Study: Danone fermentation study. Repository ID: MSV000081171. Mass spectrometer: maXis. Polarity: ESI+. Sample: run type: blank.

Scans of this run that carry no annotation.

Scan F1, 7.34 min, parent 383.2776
101.074 125
145.041 67
164.921 64
193.083 61
266.876 67
267.164 61
284.898 61
295.163 61
337.278 84
381.095 61
381.137 51
383.278 999

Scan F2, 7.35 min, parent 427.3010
135.078 46
136.933 81
158.992 46
173.138 51
177.010 43
195.188 68
215.025 57
221.112 70
239.086 84
279.194 76
311.031 51
314.823 54
324.337 46
365.127 49
379.234 54
382.003 87
407.062 68
427.304 999

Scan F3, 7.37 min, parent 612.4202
77.061 57
87.045 54
117.090 79
133.084 52
175.134 54
189.123 47
208.003 84
230.145 67
244.166 44
252.917 47
264.262 47
268.159 44
274.841 52
283.256 148
292.144 49
311.291 94
314.272 39
322.826 44
337.105 96
350.896 39
351.200 59
353.087 81
432.837 57
434.277 54
438.412 62
454.404 79
474.784 64
520.265 69
545.344 76
568.030 49
569.137 64
601.945 64
602.447 47
610.578 52
612.418 999

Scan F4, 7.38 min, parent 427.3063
105.034 64
117.958 43
164.931 103
232.126 41
266.856 56
274.206 47
307.100 39
319.045 36
327.177 66
339.200 43
425.297 195
427.305 999

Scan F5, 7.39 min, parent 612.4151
81.031 48
117.091 258
118.096 77
124.937 48
133.083 50
142.946 66
144.927 68
170.941 63
175.133 45
186.119 72
233.187 127
264.244 61
283.256 147
287.194 52
299.102 63
309.225 54
314.851 45
318.818 43
324.877 48
336.853 48
337.101 102
345.080 63
368.825 48
388.128 57
397.306 43
404.771 54
550.333 50
552.715 59
563.360 54
591.254 48
609.939 260
610.572 54
612.412 999

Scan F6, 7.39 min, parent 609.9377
81.029 461
87.044 338
104.108 461
117.094 999
164.933 369
175.130 277
186.082 430
192.926 476
218.143 415
244.167 307
264.257 353
267.161 384
283.252 307
284.265 476
284.896 415
300.839 400
305.082 277
337.058 292
337.103 307
360.252 446
365.115 400
372.238 353
414.388 277
416.973 292
440.407 261
447.288 400
512.733 400
524.810 338
554.360 307
567.174 369
596.071 507
601.421 522
603.427 292
606.357 384
606.412 492
607.621 292

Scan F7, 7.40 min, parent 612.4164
117.068 39
117.087 52
157.120 36
164.917 31
186.124 119
225.048 37
233.187 31
244.171 48
244.899 31
255.154 33
261.160 46
282.191 33
283.272 39
284.265 30
289.922 33
291.203 42
299.309 37
318.869 30
320.212 30
331.238 37
377.271 49
395.360 30
430.252 30
431.389 42
528.785 33
533.113 31
537.812 30
548.679 37
574.931 34
590.866 42
609.376 40
610.427 33
610.492 31
610.587 60
610.632 43
612.415 999

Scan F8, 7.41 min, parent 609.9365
81.034 488
117.087 977
161.093 511
164.925 400
175.131 466
181.124 644
186.127 666
215.145 843
253.041 444
255.161 999
255.222 488
291.191 666
300.747 400
302.712 555
337.077 599
367.152 466
389.250 511
400.319 466
418.788 444
429.277 466
476.333 511
513.414 533
530.819 511
554.866 511
563.377 444
567.034 799
591.091 577
591.941 422
602.427 511
609.937 422

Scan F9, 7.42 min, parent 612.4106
76.961 34
117.087 43
175.132 59
176.138 29
179.003 26
185.916 21
186.125 25
187.148 23
193.145 29
244.170 25
283.259 34
292.079 26
296.956 30
337.081 23
358.820 29
367.143 30
368.272 21
390.284 35
493.083 23
502.124 24
513.201 22
595.422 25
601.431 23
601.929 23
608.418 20
609.357 23
609.599 27
610.356 25
610.423 45
610.576 37
610.819 23
612.417 999

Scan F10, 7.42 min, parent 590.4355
99.085 158
115.071 49
117.090 999
146.117 80
175.133 254
179.028 99
201.035 56
203.881 68
204.158 158
222.979 65
233.173 300
291.224 68
310.323 90
330.165 56
337.111 111
349.199 65
389.750 71
394.842 49
442.285 59
446.212 49
446.488 62
460.229 65
496.740 59
506.802 99
512.958 56
525.044 80
534.254 49
546.983 56
548.204 53
557.553 65
575.092 56
587.876 71

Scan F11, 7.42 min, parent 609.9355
81.027 391
117.093 999
124.938 348
150.103 376
164.933 405
175.134 724
180.899 304
201.163 391
215.147 420
233.156 536
244.172 333
255.123 405
271.702 348
282.990 348
283.265 565
286.842 275
291.212 261
295.150 348
309.281 348
316.211 261
328.837 333
331.205 261
338.105 261
340.745 391
353.258 246
438.812 304
444.766 275
445.279 449
447.303 796
513.215 304
529.269 420
574.122 434
590.464 319
603.428 275
606.423 275
607.078 362

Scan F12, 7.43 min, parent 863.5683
157.126 85
158.120 72
164.915 37
180.041 64
266.877 44
277.049 59
284.885 48
295.105 59
335.801 55
337.113 50
355.209 53
356.256 48
365.141 53
375.132 39
389.082 48
409.940 48
438.789 81
469.066 42
473.729 79
509.741 39
522.603 46
550.944 68
585.670 44
624.735 57
679.652 53
734.463 48
762.439 55
817.582 107
818.470 48
821.542 68
843.456 39
859.603 107
859.726 42
860.679 39
861.260 57
863.572 999

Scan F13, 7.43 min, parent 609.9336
117.092 194
118.091 213
124.004 310
140.997 213
142.951 194
186.120 999
191.127 204
215.149 233
244.160 534
250.089 213
255.238 213
262.876 301
270.327 320
273.694 252
283.264 194
288.865 242
321.205 213
325.006 223
337.106 252
360.754 291
367.128 233
419.220 204
422.695 359
429.282 204
510.063 233
545.340 252
601.422 223
601.926 534
602.433 233
602.957 233
609.940 310

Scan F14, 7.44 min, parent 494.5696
104.058 21
168.936 16
192.921 18
242.282 24
290.891 15
297.127 15
309.247 19
330.002 14
337.111 14
392.307 16
399.078 28
409.208 19
412.346 33
416.842 22
437.218 26
452.728 14
491.316 17
491.390 14
494.566 999

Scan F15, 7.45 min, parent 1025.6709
87.044 183
156.985 48
164.934 42
166.925 32
204.132 50
233.173 78
262.199 66
288.975 32
335.224 56
337.105 50
338.115 32
384.393 38
404.819 48
426.811 42
546.376 46
553.127 40
588.279 36
612.956 34
631.379 40
648.674 44
653.659 36
668.617 42
708.619 36
866.538 38
891.596 36
918.269 62
923.881 44
959.026 54
979.654 84
1021.349 70
1021.622 40
1021.692 94
1021.735 111
1022.659 117
1023.597 60
1025.659 999

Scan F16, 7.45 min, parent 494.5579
160.976 833
177.109 721
226.164 721
242.290 472
251.045 611
270.313 638
289.059 805
325.193 999
387.737 555
438.408 916
465.088 694
492.394 694

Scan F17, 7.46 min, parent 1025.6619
87.041 85
145.080 31
163.098 30
196.030 32
203.126 39
261.165 32
305.141 46
310.916 35
327.287 34
365.114 28
370.153 34
378.703 26
389.244 27
440.769 48
517.283 32
531.337 27
572.710 27
576.982 32
585.148 32
623.368 26
662.309 26
712.691 30
720.326 30
834.916 31
877.632 32
905.776 32
921.593 40
922.595 35
967.626 27
978.518 30
979.636 73
980.655 97
981.673 27
1021.724 75
1022.701 104
1025.663 999

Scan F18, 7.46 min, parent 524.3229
87.043 116
88.046 37
142.949 40
143.108 47
164.927 59
244.883 27
258.165 34
279.179 30
282.905 47
287.682 54
299.358 35
316.213 47
404.792 35
417.270 32
423.883 37
452.483 42
479.667 34
493.451 76
498.513 50
498.981 32
514.292 44
521.472 62
522.307 29
522.354 45
522.472 45
522.522 59
522.597 999
524.330 396

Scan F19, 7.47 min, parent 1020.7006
87.043 635
145.090 423
203.127 435
281.046 306
285.129 447
338.112 259
343.199 235
365.135 282
379.309 247
382.856 376
398.847 223
490.750 235
528.747 259
538.758 247
548.317 212
554.952 235
580.975 235
596.015 247
609.106 212
627.257 270
655.645 259
657.028 235
710.189 212
762.621 259
774.301 388
805.523 212
822.627 200
825.051 200
863.547 411
921.636 200
925.510 212
933.661 223
974.413 223
979.654 552
980.659 247
1020.695 999

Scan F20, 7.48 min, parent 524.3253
81.034 44
87.043 153
88.046 44
117.089 41
139.986 36
151.072 43
203.117 70
268.298 30
342.208 40
383.425 36
388.804 32
420.808 41
441.849 25
442.000 30
473.268 41
480.132 25
490.974 30
494.473 58
505.424 49
521.602 35
522.595 999
524.330 471

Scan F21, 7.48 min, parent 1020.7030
87.042 654
145.070 149
159.137 155
175.132 113
224.013 143
226.119 149
262.917 196
284.875 101
285.121 131
337.097 178
338.107 113
365.137 291
366.132 101
368.850 131
386.818 113
478.840 125
498.757 220
514.779 143
532.755 131
608.696 137
611.345 113
631.404 107
730.946 143
763.484 107
791.358 131
829.677 107
841.307 113
880.569 178
902.347 131
952.578 190
952.668 172
979.660 155
980.633 107
1003.325 149
1012.127 149
1020.701 999

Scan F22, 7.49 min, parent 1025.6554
87.045 64
164.932 80
225.117 25
278.904 26
304.157 43
313.196 44
337.116 26
345.854 29
362.917 24
365.152 56
387.761 28
409.106 28
446.798 25
449.093 49
490.733 25
500.765 25
616.666 25
640.598 26
659.953 28
709.422 28
809.500 26
817.038 35
835.485 29
876.601 28
911.653 29
923.647 31
951.796 29
979.666 70
980.645 36
981.650 45
1021.698 78
1022.682 38
1022.716 54
1023.654 30
1023.738 28
1025.658 999

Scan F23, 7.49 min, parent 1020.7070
87.042 887
88.052 312
99.081 337
249.034 350
337.105 262
341.196 312
365.149 350
370.953 212
401.984 200
429.334 275
450.775 212
474.278 225
514.731 237
530.817 287
531.324 287
610.953 250
637.062 312
644.765 262
646.416 262
668.337 312
679.551 262
687.290 225
734.188 300
746.967 312
762.046 212
797.526 312
868.036 275
894.535 287
922.583 362
943.828 237
969.051 225
976.872 225
979.637 437
980.688 412
1016.869 275
1020.708 999

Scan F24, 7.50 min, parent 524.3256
136.999 39
183.080 35
255.054 31
262.905 30
283.154 35
322.834 33
382.866 30
399.760 30
419.257 63
438.913 37
521.263 35
521.338 33
521.404 30
522.326 41
522.536 30
522.598 999
524.321 359

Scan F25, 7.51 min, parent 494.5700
136.931 14
168.188 21
233.054 18
233.083 20
242.282 16
257.146 12
272.323 11
272.983 14
275.010 12
319.213 18
338.080 19
368.834 10
382.342 18
386.749 11
394.786 19
399.120 12
412.984 17
430.185 15
441.113 16
475.301 13
475.403 11
491.410 10
492.312 10
492.441 10
494.566 999

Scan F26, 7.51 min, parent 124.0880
106.030 73
124.086 999

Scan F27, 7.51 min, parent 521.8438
87.094 627
168.040 488
200.119 581
205.005 581
224.104 441
234.845 581
259.098 418
261.165 465
275.093 465
284.892 488
351.807 837
368.831 999
380.392 883
394.824 418
429.290 511
451.719 441
459.342 441
500.272 372
519.165 488
519.314 395

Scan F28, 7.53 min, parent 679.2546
273.100 15
276.881 12
315.122 17
327.118 10
335.128 10
337.027 11
337.102 367
337.702 10
338.076 12
338.106 70
339.117 17
358.253 12
363.279 12
363.886 10
365.135 999
365.191 12
366.140 262
367.142 15
406.801 12
486.757 10
487.217 12
608.038 10
651.330 11
676.501 11
677.395 23
677.444 16

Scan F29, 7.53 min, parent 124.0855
115.969 50
124.086 999

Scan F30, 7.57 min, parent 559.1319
113.068 74
115.075 77
164.925 84
167.038 77
186.911 68
190.933 58
209.027 106
223.063 200
225.023 81
225.043 100
226.055 110
227.041 103
242.283 129
262.908 103
268.991 61
282.045 74
284.894 61
285.922 74
286.961 74
287.007 126
298.080 77
299.073 64
301.061 184
301.221 132
302.058 68
347.902 74
355.067 158
357.077 71
359.061 132
371.103 110
373.104 171
514.364 64
516.383 61
556.239 68
556.360 64
559.133 999
